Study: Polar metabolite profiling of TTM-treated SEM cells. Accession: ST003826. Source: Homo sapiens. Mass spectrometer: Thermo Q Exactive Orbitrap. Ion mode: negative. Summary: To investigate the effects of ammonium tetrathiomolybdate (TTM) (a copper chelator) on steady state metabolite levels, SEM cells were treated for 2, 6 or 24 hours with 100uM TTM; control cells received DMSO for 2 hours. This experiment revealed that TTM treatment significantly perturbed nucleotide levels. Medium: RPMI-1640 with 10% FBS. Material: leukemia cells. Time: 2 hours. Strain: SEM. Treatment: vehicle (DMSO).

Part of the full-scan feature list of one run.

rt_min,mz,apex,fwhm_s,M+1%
10.19,218.038,3.5e5,14,-
10.19,433.062,2.2e5,17,-
10.20,257.981,2.9e6,6,-
10.20,111.008,8.6e5,12,-
10.20,259.984,7.7e5,3,-
10.20,379.069,5.6e5,10,-
10.20,291.053,5.1e5,15,-
10.20,394.938,5.0e5,10,-
10.20,276.987,4.9e5,20,-
10.20,138.986,4.7e5,15,-
10.20,394.991,4.4e5,14,-
10.20,197.983,3.1e5,12,-
10.20,312.072,2.6e5,13,-
10.22,384.057,2.9e6,17,15
10.22,380.064,1.7e6,9,23
10.22,381.048,1.4e6,20,-
10.22,163.017,4.4e5,18,-
10.22,407.027,3.9e5,6,-
10.22,168.043,2.2e5,8,-
10.22,447.059,2.2e5,10,-
10.22,98.967,2.0e5,19,-
10.24,101.024,1.6e6,22,-
10.24,444.058,6.8e5,19,-
10.24,243.014,5.6e5,27,-
10.24,393.048,3.6e5,13,-
10.24,481.063,3.4e5,15,-
10.24,277.020,2.5e5,21,-
10.24,493.063,2.5e5,14,-
10.24,443.064,2.2e5,17,-
10.26,350.089,4.1e5,19,-
10.26,247.031,3.9e5,15,-
10.26,244.939,3.0e5,16,-
10.26,501.072,2.3e5,14,-
10.28,497.059,3.7e5,12,-
10.28,459.904,1.9e5,8,-
10.30,282.082,1.0e6,17,-
10.30,598.102,6.1e5,14,29
10.30,163.031,4.7e5,15,-
10.30,215.067,2.8e5,12,-
10.30,534.969,2.5e5,9,-
10.30,183.102,2.1e5,14,-
10.32,602.986,5.2e5,6,-
10.32,109.040,3.1e5,25,-
10.32,266.998,2.5e5,36,-
10.32,137.035,2.2e5,21,-
10.34,438.981,4.9e5,12,-
10.34,456.992,4.3e5,13,-
10.34,452.993,3.6e5,12,-
10.36,437.018,2.8e6,14,14
10.36,228.996,1.5e6,17,-
10.36,161.009,8.8e5,21,-
10.36,118.998,8.6e5,17,-
10.36,118.051,6.6e5,19,-
10.36,499.057,3.9e5,10,-
10.36,426.953,2.7e5,14,-
10.38,260.041,1.8e6,22,-
10.38,459.000,5.7e5,16,-
10.38,140.012,4.5e5,22,-
10.38,310.988,4.4e5,21,-
10.38,507.042,3.0e5,15,-
10.38,189.021,2.8e5,15,-
10.38,201.051,2.2e5,13,-
10.38,244.970,2.2e5,14,-
10.38,154.981,1.9e5,13,-
10.40,245.971,1.7e6,16,10
10.40,312.093,8.9e5,22,-
10.40,419.046,8.3e5,14,22
10.40,453.993,2.4e5,9,-
10.40,445.062,2.1e5,7,-
10.40,620.085,1.9e5,9,-
10.42,97.029,6.1e5,14,-
10.42,480.981,3.1e5,14,-
10.44,233.030,1.9e6,61,-
10.44,413.057,6.0e5,9,-
10.44,261.044,2.6e5,13,-
10.44,388.088,1.9e5,6,-
10.46,261.108,3.4e5,10,-
10.46,335.025,2.8e5,10,-
10.46,259.056,2.4e5,9,-
10.46,306.054,2.2e5,8,-
10.47,251.040,2.5e6,35,-
10.47,136.994,1.9e5,17,-
10.49,259.022,1.3e6,14,-
10.49,302.051,1.2e6,17,-
10.49,337.041,7.7e5,15,-
10.49,225.004,7.3e5,13,-
10.49,244.046,5.3e5,28,-
10.49,116.983,2.7e5,22,-
10.49,394.099,2.3e5,9,-
10.49,210.004,2.2e5,15,-
10.49,248.972,2.1e5,21,-
10.49,333.018,2.1e5,22,-
10.49,234.033,2.0e5,24,-
10.51,350.053,3.8e5,13,-
10.53,385.026,2.2e6,17,17
10.53,407.083,1.3e6,27,14
10.53,333.059,1.0e6,10,-
10.53,407.007,9.8e5,13,-
10.53,313.020,8.3e5,12,-
10.53,253.056,7.2e5,14,-
10.53,235.065,4.4e5,15,-
10.53,349.040,4.3e5,24,-
10.53,538.080,3.0e5,7,-
10.53,264.044,2.9e5,44,-
10.53,406.099,2.2e5,12,-
10.53,169.087,2.2e5,50,-
10.53,568.091,2.1e5,8,-
10.53,200.056,2.0e5,21,-
10.53,151.040,1.9e5,12,-
10.55,280.977,4.9e5,17,-
10.55,133.008,3.4e5,8,-
10.55,252.044,2.6e5,35,-
10.55,249.042,2.1e5,6,-
10.57,257.981,1.1e6,5,-
10.57,320.030,1.1e6,8,-
10.57,131.035,1.0e6,21,-
10.57,198.985,6.9e5,14,-
10.57,270.061,4.5e5,23,-
10.57,448.072,3.4e5,31,-
10.57,420.059,3.0e5,12,-
10.59,376.997,1.3e6,13,-
10.59,305.032,1.1e6,16,-
10.59,133.009,7.2e5,13,-
10.59,398.978,2.6e5,7,-
10.59,176.020,2.1e5,9,-
10.61,71.014,7.3e5,17,-
10.63,306.046,3.0e5,19,-
10.63,322.980,2.0e5,13,-
10.65,275.021,1.3e6,12,-
10.65,352.981,4.4e5,13,-
10.65,168.990,3.7e5,12,-
10.65,179.008,3.7e5,15,-
10.65,366.009,3.6e5,10,-
10.65,158.009,3.5e5,12,-
10.65,361.021,2.2e5,13,-
10.65,331.030,2.0e5,5,-
10.67,105.022,1.0e6,15,-
10.67,445.053,8.2e5,12,-
10.67,263.976,6.3e5,24,-
10.67,362.977,4.5e5,6,-
10.67,189.004,3.7e5,14,-
10.67,235.170,2.6e5,31,-
10.67,154.942,1.9e5,13,-
10.69,237.025,2.0e6,17,-
10.69,414.051,1.6e6,13,21
10.69,705.970,5.9e5,15,32
10.69,246.030,3.3e5,10,-
10.69,239.077,3.1e5,17,-
10.69,382.992,1.9e5,8,-
10.71,421.042,2.0e6,14,-
10.71,247.026,1.5e6,15,-
10.71,219.014,1.5e6,13,-
10.71,396.971,1.3e6,17,-
10.71,178.007,1.2e6,16,-
10.71,219.031,1.1e6,16,-
10.71,365.053,9.9e5,10,-
10.71,289.032,8.0e5,16,-
10.71,444.062,7.9e5,12,-
10.71,248.040,6.7e5,23,-
10.71,319.030,4.6e5,10,-
10.71,304.035,4.0e5,13,-
10.71,364.057,2.8e5,9,-
10.71,447.077,2.6e5,24,-
10.71,249.061,2.6e5,5,-
10.71,426.954,1.9e5,12,-
10.73,426.021,2.5e6,16,10
10.73,365.005,2.4e6,16,-
10.73,99.009,2.3e6,13,-
10.73,161.045,1.6e6,15,-
10.73,350.072,1.3e6,22,18
10.73,378.048,9.7e5,12,29
10.73,86.025,6.7e5,24,-
10.73,276.929,5.6e5,20,-
10.73,290.020,4.6e5,16,-
10.73,123.902,4.4e5,65,-
10.73,264.473,4.2e5,15,-
10.73,377.052,3.8e5,13,-
10.73,402.036,3.7e5,8,-
10.73,297.025,3.6e5,24,-
10.73,337.058,3.5e5,14,-
10.73,213.040,3.2e5,12,-
10.73,140.035,3.0e5,83,-
10.73,136.040,2.9e5,41,-
10.73,407.062,2.9e5,10,-
10.73,366.104,2.7e5,35,-
10.73,493.063,2.6e5,9,-
10.73,118.004,2.1e5,6,-
10.75,348.025,3.0e6,20,-
10.75,134.045,2.9e6,12,-
10.75,392.027,2.6e6,7,-
10.75,206.030,2.3e6,12,-
10.75,291.016,1.8e6,17,-
10.75,507.042,1.4e6,8,-
10.75,403.032,1.4e6,8,-
10.75,226.035,1.3e6,13,-
10.75,335.042,1.2e6,22,-
10.75,451.052,1.1e6,14,-
10.75,391.031,1.0e6,7,-
10.75,373.041,9.7e5,10,-
10.75,467.047,7.8e5,13,-
10.75,408.059,5.7e5,13,-
10.75,545.966,5.5e5,20,-
10.75,579.064,5.3e5,10,-
10.75,255.014,4.7e5,8,-
10.75,252.014,3.9e5,19,-
10.75,449.037,3.8e5,22,-
10.75,384.040,3.6e5,10,-
10.75,389.053,2.9e5,9,-
10.75,361.041,2.7e5,24,-
10.75,419.026,2.4e5,9,-
10.75,225.061,2.4e5,9,-
10.75,461.037,2.2e5,24,-
10.75,453.087,2.1e5,15,-
10.76,281.051,3.2e6,27,12
10.76,263.474,2.6e6,19,-
10.76,146.009,1.8e6,13,-
10.76,154.014,1.4e6,31,-
10.76,201.040,1.3e6,10,-
10.76,240.998,1.3e6,13,-
10.76,433.042,1.3e6,10,-
10.76,497.058,1.1e6,10,-
10.76,377.016,8.8e5,14,-
10.76,433.061,3.2e5,23,-
10.76,496.061,2.9e5,8,-
10.76,116.035,2.4e5,19,-
10.78,414.067,2.4e6,15,15
10.78,312.065,2.1e6,15,-
10.78,74.025,8.5e5,17,-
10.78,78.959,3.8e5,22,-
10.78,393.046,2.8e5,27,-
10.78,157.050,2.7e5,38,-
10.78,339.093,2.0e5,8,-
10.78,380.083,1.9e5,9,-
10.80,277.037,1.0e6,23,-
10.80,88.988,8.2e5,9,-
10.80,463.053,7.2e5,10,-
10.80,408.046,3.1e5,25,-
10.80,511.074,2.9e5,15,-
10.80,228.014,2.4e5,7,-
10.80,259.984,2.2e5,14,-
10.80,102.019,2.1e5,5,-
10.80,193.007,1.9e5,13,-
10.82,452.048,2.6e6,20,16
10.82,378.036,2.5e6,17,-
10.82,149.009,1.9e6,14,-
10.82,295.066,1.7e6,28,15
10.82,409.043,1.2e6,31,-
10.82,453.032,1.1e6,20,-
10.82,272.041,9.9e5,28,-
10.82,537.053,6.6e5,10,-
10.82,526.071,5.1e5,12,-
10.82,481.063,3.5e5,39,-
10.82,376.020,3.4e5,12,-
10.82,432.046,3.0e5,17,-
10.82,369.030,2.9e5,14,-
10.82,609.074,2.8e5,6,-
10.82,383.082,2.5e5,7,-
10.82,229.976,2.3e5,7,-
10.84,204.051,2.2e6,19,-
10.84,527.068,2.1e6,12,15
10.84,135.024,1.7e6,5,-
10.84,426.982,1.3e6,20,-
10.84,365.016,9.7e5,12,-
10.84,735.981,9.0e5,14,27
10.84,313.066,5.7e5,13,-
10.84,157.014,4.1e5,20,-
10.84,364.020,2.9e5,9,-
10.84,439.052,2.4e5,36,-
10.84,195.029,2.3e5,13,-
10.86,135.034,1.8e6,20,-
10.86,173.009,1.8e6,16,-
10.86,118.014,7.5e5,12,-
10.86,541.064,2.3e5,14,-
10.88,88.988,1.2e6,5,-
10.88,240.014,9.9e5,17,-
10.88,328.030,3.9e5,15,-
10.88,440.997,3.0e5,6,-
10.88,135.044,2.8e5,13,-
10.88,376.088,2.7e5,21,-
10.90,111.008,1.1e6,23,-
10.90,406.031,9.8e5,16,-
10.90,255.232,8.3e5,518,-
10.90,534.968,7.0e5,14,-
10.90,262.028,5.1e5,15,-
10.90,438.981,5.0e5,15,-
10.90,396.019,3.6e5,21,-
10.90,427.984,3.2e5,9,-
10.90,346.041,2.4e5,7,-
10.90,109.040,2.2e5,9,-
10.92,184.025,8.3e5,20,-
10.92,135.038,5.6e5,9,-
10.92,135.072,5.0e5,13,-
10.92,134.986,3.2e5,9,-
10.92,469.046,2.8e5,12,-
10.92,208.046,2.5e5,17,-
10.92,289.067,2.0e5,10,-
10.94,437.018,3.2e6,28,-
10.94,456.992,2.7e6,21,23
10.94,399.041,8.0e5,13,-
10.96,307.047,1.5e6,25,-
10.96,402.995,9.6e5,17,-
10.96,105.757,4.7e5,22,-
10.96,452.992,4.7e5,19,-
10.96,434.061,4.1e5,22,-
10.96,266.051,4.0e5,23,-
10.96,282.019,4.0e5,10,-
10.96,229.976,2.8e5,57,-
10.98,169.007,2.7e5,60,-
10.98,243.062,2.6e5,9,-
10.98,151.040,2.3e5,8,-
10.98,178.035,2.1e5,14,-
11.00,134.988,4.7e5,23,-
11.00,134.047,4.1e5,16,-
11.00,156.030,3.8e5,16,-
11.00,228.014,2.4e5,13,-
11.02,495.043,7.9e5,19,-
11.02,479.047,6.4e5,26,-
11.02,483.061,3.2e5,22,-
11.02,437.093,2.9e5,23,-
11.02,507.042,2.7e5,17,-
11.02,138.037,2.4e5,8,-
11.02,189.040,2.4e5,19,-
11.03,104.035,3.3e6,13,-
11.03,350.041,2.8e6,6,-
11.03,279.052,2.4e6,14,-
11.03,364.990,2.4e6,6,-
11.03,381.048,1.9e6,14,-
11.03,88.988,1.9e6,16,-
11.03,320.030,1.7e6,5,-
11.03,249.042,1.6e6,5,-
11.03,291.016,1.3e6,7,-
11.03,295.885,1.2e6,5,-
11.03,228.996,1.1e6,31,-
11.03,152.989,5.9e5,15,-
11.03,380.051,4.3e5,14,-
11.03,362.017,4.1e5,10,-
11.03,105.015,3.8e5,6,-
11.03,458.039,2.7e5,9,-
11.03,110.991,2.6e5,43,-
11.03,118.004,2.4e5,7,-
11.03,97.029,2.4e5,10,-
11.03,207.050,2.1e5,12,-
11.03,260.992,2.0e5,9,-
11.05,276.043,5.8e5,22,-
11.05,105.023,3.7e5,7,-
11.05,227.201,2.9e5,58,-
11.05,417.040,2.3e5,16,-
11.07,280.038,7.5e5,19,-
11.07,132.030,6.5e5,19,-
11.07,458.999,5.7e5,30,-
11.07,203.067,4.6e5,14,-
11.07,407.094,2.6e5,17,-
11.09,179.019,1.9e6,12,-
11.09,261.948,1.7e6,10,-
11.09,437.037,1.6e6,17,-
11.09,435.058,1.6e6,21,-
11.09,458.902,1.5e6,35,14
11.09,392.027,1.4e6,12,-
11.09,332.062,1.3e6,20,-
11.09,270.025,1.1e6,14,-
11.09,275.051,7.6e5,10,-
11.09,307.030,6.2e5,21,-
11.09,310.988,5.1e5,28,-
11.09,436.041,4.4e5,19,-
11.09,429.052,4.1e5,9,-
11.09,267.014,3.6e5,14,-
11.09,239.019,3.5e5,26,-
11.09,230.030,3.0e5,52,-
11.09,227.019,3.0e5,33,-
11.09,213.040,2.9e5,15,-
11.09,231.062,2.5e5,6,-
11.09,380.083,2.0e5,8,-
11.11,262.056,3.2e6,13,13
11.11,242.030,3.0e6,10,11
11.11,267.035,2.6e6,14,-
11.11,218.030,6.8e5,14,-
11.11,288.917,6.3e5,23,-
11.11,438.021,5.3e5,27,-
11.11,491.048,5.1e5,19,-
11.11,175.036,4.4e5,10,-
11.11,551.068,3.2e5,12,-
11.11,394.031,3.1e5,12,-
11.11,374.072,2.6e5,30,-
11.11,200.986,2.2e5,13,-
11.11,384.056,2.0e5,10,-
11.11,134.989,2.0e5,6,-
11.13,395.027,1.3e6,14,-
11.13,109.040,5.7e5,8,-
11.13,252.044,3.4e5,13,-
11.13,319.043,3.0e5,20,-
11.15,260.040,1.8e6,12,-
11.15,465.032,1.4e6,10,-
11.15,329.051,1.3e6,13,-
11.15,483.043,1.1e6,12,-
11.15,177.040,8.3e5,17,-
11.15,269.030,4.5e5,15,-
11.15,464.035,3.8e5,6,-
11.15,361.058,3.0e5,12,-
11.15,525.052,2.6e5,13,-
11.15,509.057,2.5e5,19,-
